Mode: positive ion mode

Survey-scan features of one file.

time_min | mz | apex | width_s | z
17.36 | 497.482 | 2.9e1 | 6 | -
17.36 | 493.439 | 2.7e1 | 5 | -
17.37 | 637.639 | 7.1e1 | 4 | -
17.37 | 549.507 | 6.4e1 | 27 | -
17.37 | 523.495 | 5.8e1 | 9 | -
17.37 | 708.512 | 5.8e1 | 4 | -
17.37 | 508.486 | 5.7e1 | 3 | -
17.37 | 669.607 | 4.8e1 | 5 | -
17.37 | 541.537 | 4.3e1 | 11 | -
17.37 | 507.466 | 2.9e1 | 4 | -
17.37 | 711.657 | 2.8e1 | 4 | -
17.37 | 440.423 | 2.0e1 | 4 | -
17.37 | 803.789 | 1.9e1 | 4 | -
17.37 | 149.933 | 1.8e1 | 5 | -
17.37 | 887.763 | 1.8e1 | 5 | -
17.37 | 471.343 | 1.8e1 | 5 | -
17.38 | 657.584 | 5.9e1 | 2 | -
17.38 | 612.629 | 4.4e1 | 4 | -
17.38 | 484.484 | 4.2e1 | 3 | -
17.38 | 480.449 | 3.3e1 | 5 | -
17.38 | 808.777 | 2.4e1 | 4 | -
17.38 | 457.337 | 1.8e1 | 5 | -
17.38 | 1074.708 | 1.7e1 | 4 | -
17.39 | 338.341 | 4.7e1 | 16 | -
17.39 | 559.494 | 4.6e1 | 6 | -
17.39 | 741.856 | 3.2e1 | 8 | -
17.39 | 945.827 | 2.7e1 | 5 | -
17.39 | 357.255 | 2.2e1 | 3 | -
17.39 | 450.392 | 2.2e1 | 6 | -
17.39 | 706.713 | 6.0e1 | 9 | -
17.39 | 569.575 | 6.0e1 | 13 | -
17.39 | 689.651 | 5.9e1 | 12 | -
17.39 | 489.379 | 2.5e1 | 5 | -
17.40 | 673.631 | 6.5e1 | 16 | -
17.40 | 655.580 | 5.4e1 | 4 | -
17.40 | 694.500 | 5.0e1 | 6 | -
17.40 | 671.620 | 5.0e1 | 3 | -
17.40 | 726.671 | 4.6e1 | 8 | -
17.40 | 786.777 | 2.8e1 | 5 | -
17.40 | 530.832 | 2.8e1 | 7 | -
17.40 | 733.725 | 2.8e1 | 5 | -
17.40 | 149.929 | 2.6e1 | 8 | -
17.40 | 821.587 | 2.3e1 | 3 | -
17.40 | 414.261 | 1.6e1 | 4 | -
17.41 | 556.574 | 5.2e1 | 12 | -
17.41 | 732.734 | 4.4e1 | 5 | -
17.41 | 393.298 | 2.9e1 | 4 | -
17.41 | 462.847 | 2.7e1 | 5 | -
17.41 | 472.494 | 2.3e1 | 5 | -
17.41 | 447.913 | 2.3e1 | 7 | -
17.42 | 553.539 | 6.7e1 | 6 | -
17.42 | 597.604 | 6.5e1 | 3 | -
17.42 | 641.572 | 5.6e1 | 11 | -
17.42 | 708.713 | 5.0e1 | 5 | -
17.42 | 699.651 | 4.2e1 | 6 | -
17.42 | 712.667 | 3.9e1 | 3 | -
17.42 | 537.902 | 3.7e1 | 9 | -
17.42 | 502.412 | 2.1e1 | 5 | -
17.42 | 569.457 | 1.8e1 | 7 | -
17.43 | 601.540 | 7.2e1 | 7 | -
17.43 | 144.983 | 7.2e1 | 7 | -
17.43 | 494.468 | 5.1e1 | 3 | -
17.43 | 694.713 | 5.0e1 | 4 | -
17.43 | 422.333 | 4.2e1 | 6 | -
17.43 | 102.127 | 1.5e1 | 10 | -
17.44 | 702.665 | 6.6e1 | 6 | -
17.44 | 506.464 | 5.8e1 | 16 | -
17.44 | 671.606 | 5.0e1 | 3 | -
17.44 | 484.479 | 4.2e1 | 8 | -
17.44 | 715.668 | 3.5e1 | 4 | -
17.44 | 486.492 | 3.1e1 | 3 | -
17.44 | 673.877 | 2.8e1 | 5 | -
17.44 | 767.770 | 1.4e1 | 5 | -
17.44 | 555.567 | 5.1e1 | 8 | -
17.44 | 720.722 | 5.0e1 | 2 | -
17.44 | 535.497 | 4.9e1 | 8 | -
17.44 | 406.327 | 4.9e1 | 5 | -
17.44 | 146.979 | 3.8e1 | 4 | -
17.44 | 504.452 | 3.7e1 | 5 | -
17.44 | 701.661 | 3.1e1 | 6 | -
17.44 | 452.417 | 3.1e1 | 4 | -
17.44 | 429.297 | 2.3e1 | 4 | -
17.44 | 782.742 | 2.1e1 | 6 | -
17.44 | 427.295 | 2.0e1 | 3 | -
17.45 | 643.589 | 6.1e1 | 9 | -
17.45 | 456.461 | 1.7e1 | 6 | -
17.46 | 563.527 | 7.2e1 | 9 | -
17.46 | 508.481 | 6.6e1 | 15 | -
17.46 | 657.595 | 6.5e1 | 10 | -
17.46 | 537.509 | 5.6e1 | 10 | -
17.46 | 626.644 | 4.5e1 | 3 | -
17.46 | 809.844 | 3.0e1 | 4 | -
17.46 | 708.503 | 2.9e1 | 5 | -
17.46 | 425.351 | 2.6e1 | 5 | -
17.46 | 499.500 | 2.1e1 | 7 | -
17.47 | 510.502 | 7.3e1 | 4 | -
17.47 | 561.509 | 6.3e1 | 10 | -
17.47 | 665.676 | 5.6e1 | 4 | -
17.47 | 539.534 | 5.3e1 | 4 | -
17.47 | 679.694 | 4.1e1 | 3 | -
